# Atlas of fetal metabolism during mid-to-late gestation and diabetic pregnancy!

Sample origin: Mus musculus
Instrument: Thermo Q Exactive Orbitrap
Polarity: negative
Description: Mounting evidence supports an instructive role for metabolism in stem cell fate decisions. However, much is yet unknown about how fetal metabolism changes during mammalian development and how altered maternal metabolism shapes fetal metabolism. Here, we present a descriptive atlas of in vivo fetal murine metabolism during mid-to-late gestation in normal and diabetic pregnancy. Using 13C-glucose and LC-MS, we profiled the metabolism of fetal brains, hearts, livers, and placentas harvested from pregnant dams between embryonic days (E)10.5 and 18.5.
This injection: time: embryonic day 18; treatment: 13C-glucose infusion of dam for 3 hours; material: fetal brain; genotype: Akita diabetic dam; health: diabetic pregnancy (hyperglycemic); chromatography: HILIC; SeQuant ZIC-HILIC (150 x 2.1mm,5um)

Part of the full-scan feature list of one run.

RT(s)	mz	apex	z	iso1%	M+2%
768	253.0762	7.2e4	1	13	-
768	301.0501	5.8e4	-	-	-
768	295.0330	4.7e4	-	-	-
768	315.0443	3.1e4	-	-	-
768	319.0480	3.0e4	-	-	-
768	362.1472	2.6e4	-	-	-
768	315.0318	1.6e4	-	-	-
768	475.1620	1.3e4	-	-	-
772	154.9461	1.3e5	-	-	-
772	174.9537	7.1e4	-	-	-
772	184.9338	3.1e4	-	-	-
772	335.0256	2.4e4	-	-	-
772	118.9255	2.1e4	-	-	-
772	155.9457	1.4e4	-	-	-
772	341.0422	1.3e4	-	-	-
772	127.0500	1.2e4	-	-	-
772	172.9322	1.2e4	-	-	-
775	173.9564	1.1e5	1	14	-
775	232.9239	1.1e5	-	-	-
775	287.0517	1.3e4	-	-	-
778	182.8966	8.6e4	-	-	-
778	152.9257	2.3e4	-	-	-
778	172.9816	1.3e4	-	-	-
781	182.9342	7.5e4	-	-	-
781	182.9297	3.6e4	-	-	-
781	233.9235	1.9e4	-	-	-
781	182.9819	1.2e4	-	-	-
785	209.1010	4.9e4	-	-	-
785	112.9360	4.0e4	-	-	-
785	317.8734	1.7e4	-	-	-
785	182.9763	1.7e4	-	-	-
785	307.0791	1.4e4	-	-	-
788	182.9367	9.6e4	-	-	-
788	198.9534	5.0e4	-	-	-
788	94.9692	2.3e4	-	-	-
792	118.9502	4.4e4	-	-	-
792	136.9608	2.6e4	-	-	-
792	184.9516	2.0e4	-	-	-
795	94.9916	1.7e5	-	-	-
795	449.1040	1.3e5	1	23	14
